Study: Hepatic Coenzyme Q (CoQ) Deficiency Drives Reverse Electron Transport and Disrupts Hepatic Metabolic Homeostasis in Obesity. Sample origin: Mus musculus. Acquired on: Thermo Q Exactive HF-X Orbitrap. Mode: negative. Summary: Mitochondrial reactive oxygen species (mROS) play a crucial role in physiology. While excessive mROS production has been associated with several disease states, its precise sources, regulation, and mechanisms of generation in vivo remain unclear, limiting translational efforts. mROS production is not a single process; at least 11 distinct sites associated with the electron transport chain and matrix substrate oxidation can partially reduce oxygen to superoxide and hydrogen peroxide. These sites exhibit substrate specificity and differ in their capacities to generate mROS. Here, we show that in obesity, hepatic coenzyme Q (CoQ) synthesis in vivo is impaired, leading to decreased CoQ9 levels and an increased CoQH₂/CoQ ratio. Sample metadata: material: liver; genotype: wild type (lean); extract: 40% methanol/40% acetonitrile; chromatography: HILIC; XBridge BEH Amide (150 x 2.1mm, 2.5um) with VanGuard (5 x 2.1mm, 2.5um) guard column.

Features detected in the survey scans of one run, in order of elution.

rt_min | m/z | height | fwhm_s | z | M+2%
15.75 | 197.998 | 4.0e4 | 90 | - | -
15.75 | 121.014 | 2.1e4 | 14 | - | -
15.75 | 226.951 | 1.8e4 | 60 | - | -
15.77 | 197.994 | 1.3e5 | 75 | - | -
15.77 | 221.031 | 7.8e4 | 51 | - | -
15.77 | 178.984 | 6.7e4 | 14 | - | -
15.77 | 154.062 | 4.9e4 | 24 | - | -
15.77 | 352.929 | 3.4e4 | 146 | - | -
15.77 | 328.984 | 3.1e4 | 45 | - | -
15.77 | 174.947 | 2.6e4 | 34 | - | -
15.77 | 233.982 | 2.2e4 | 67 | - | -
15.77 | 184.994 | 2.1e4 | 32 | - | -
15.77 | 197.093 | 1.9e4 | 26 | - | -
15.80 | 173.001 | 2.8e4 | 10 | - | -
15.82 | 172.917 | 3.6e4 | 19 | - | -
15.82 | 250.982 | 3.1e4 | 67 | - | -
15.84 | 119.035 | 8.4e4 | 28 | - | -
15.86 | 244.961 | 4.6e4 | 76 | - | -
15.89 | 100.986 | 1.4e5 | 16 | - | -
15.89 | 173.041 | 1.8e4 | 10 | - | -
15.91 | 101.061 | 1.8e5 | 17 | - | -
15.91 | 123.902 | 1.7e5 | 25 | - | -
15.91 | 304.928 | 2.9e4 | 68 | - | -
15.93 | 172.999 | 4.0e4 | 34 | - | -
15.93 | 94.997 | 2.6e4 | 21 | - | -
15.96 | 173.082 | 3.2e4 | 31 | - | -
16.00 | 228.932 | 3.7e4 | 40 | - | -
16.03 | 256.961 | 1.4e5 | 130 | - | -
16.03 | 172.916 | 4.6e4 | 10 | - | -
16.03 | 94.964 | 2.8e4 | 9 | - | -
16.03 | 136.936 | 2.0e4 | 87 | - | -
16.05 | 101.061 | 1.7e5 | 11 | - | -
16.05 | 96.977 | 1.7e5 | 40 | - | -
16.05 | 100.986 | 1.6e5 | 36 | - | -
16.05 | 82.030 | 1.1e5 | 114 | - | -
16.05 | 179.038 | 1.0e5 | 36 | - | -
16.05 | 313.931 | 5.4e4 | 59 | - | -
16.05 | 156.999 | 4.5e4 | 59 | - | -
16.05 | 352.946 | 2.8e4 | 112 | - | -
16.05 | 214.969 | 2.8e4 | 58 | - | -
16.05 | 171.067 | 1.8e4 | 77 | - | -
16.10 | 173.001 | 2.9e4 | 11 | - | -
16.15 | 168.981 | 2.1e4 | 150 | - | -
16.17 | 132.868 | 2.0e5 | 9 | - | -
16.17 | 173.082 | 2.5e4 | 11 | - | -
16.17 | 121.014 | 2.2e4 | 17 | - | -
16.19 | 178.984 | 5.3e4 | 21 | - | -
16.19 | 172.917 | 4.1e4 | 10 | - | -
16.26 | 94.998 | 2.8e4 | 21 | - | -
16.26 | 221.082 | 2.7e4 | 78 | - | -
16.28 | 121.030 | 1.5e5 | 15 | - | -
16.28 | 194.940 | 2.3e4 | 69 | - | -
16.28 | 434.932 | 2.1e4 | 32 | - | -
16.28 | 121.014 | 1.9e4 | 29 | - | -
16.31 | 101.061 | 1.9e5 | 21 | - | -
16.31 | 94.964 | 2.5e4 | 44 | - | -
16.42 | 178.984 | 5.1e4 | 17 | - | -
16.42 | 94.998 | 2.5e4 | 8 | - | -
16.44 | 132.868 | 1.9e5 | 12 | - | -
16.53 | 132.868 | 1.8e5 | 8 | - | -
16.53 | 101.061 | 1.7e5 | 11 | - | -
16.53 | 173.000 | 3.7e4 | 24 | - | -
16.63 | 298.901 | 1.9e4 | 66 | - | -
16.65 | 252.970 | 1.1e5 | 155 | - | -
16.65 | 156.999 | 3.9e4 | 16 | - | -
16.65 | 273.883 | 3.8e4 | 54 | - | -
16.65 | 350.861 | 3.7e4 | 49 | - | -
16.65 | 196.905 | 2.4e4 | 13 | - | -
16.65 | 316.928 | 1.9e4 | 62 | - | -
16.67 | 172.974 | 2.3e4 | 18 | - | -
16.69 | 172.833 | 2.3e4 | 20 | - | -
16.72 | 172.875 | 1.8e4 | 27 | - | -
16.94 | 100.986 | 1.7e5 | 27 | - | -
16.99 | 101.061 | 1.9e5 | 23 | - | -
16.99 | 123.902 | 1.8e5 | 53 | - | -
16.99 | 121.030 | 1.5e5 | 44 | - | -
16.99 | 179.038 | 1.0e5 | 51 | - | -
16.99 | 119.035 | 9.2e4 | 91 | - | -
16.99 | 214.985 | 7.6e4 | 135 | - | -
16.99 | 223.020 | 5.7e4 | 77 | - | -
16.99 | 156.999 | 4.7e4 | 15 | - | -
16.99 | 194.940 | 2.2e4 | 17 | - | -
16.99 | 173.041 | 2.1e4 | 33 | - | -
16.99 | 140.986 | 2.1e4 | 30 | - | -
17.01 | 96.977 | 1.8e5 | 78 | - | -
17.01 | 112.923 | 1.3e5 | 22 | - | -
17.01 | 87.045 | 6.4e4 | 102 | - | -
17.01 | 304.918 | 6.1e4 | 153 | - | -
17.01 | 178.984 | 5.3e4 | 30 | - | -
17.01 | 77.970 | 5.0e4 | 91 | - | -
17.01 | 172.916 | 4.1e4 | 29 | - | -
17.01 | 138.860 | 2.6e4 | 48 | - | -
17.01 | 370.890 | 2.5e4 | 56 | - | -
17.10 | 156.999 | 4.4e4 | 16 | - | -
17.10 | 173.000 | 3.9e4 | 26 | - | -
17.10 | 94.964 | 1.8e4 | 10 | - | -
17.13 | 244.961 | 4.1e4 | 57 | - | -
17.22 | 123.902 | 1.5e5 | 13 | - | -
17.24 | 121.014 | 1.9e4 | 13 | - | -
17.31 | 178.984 | 3.5e4 | 34 | - | -
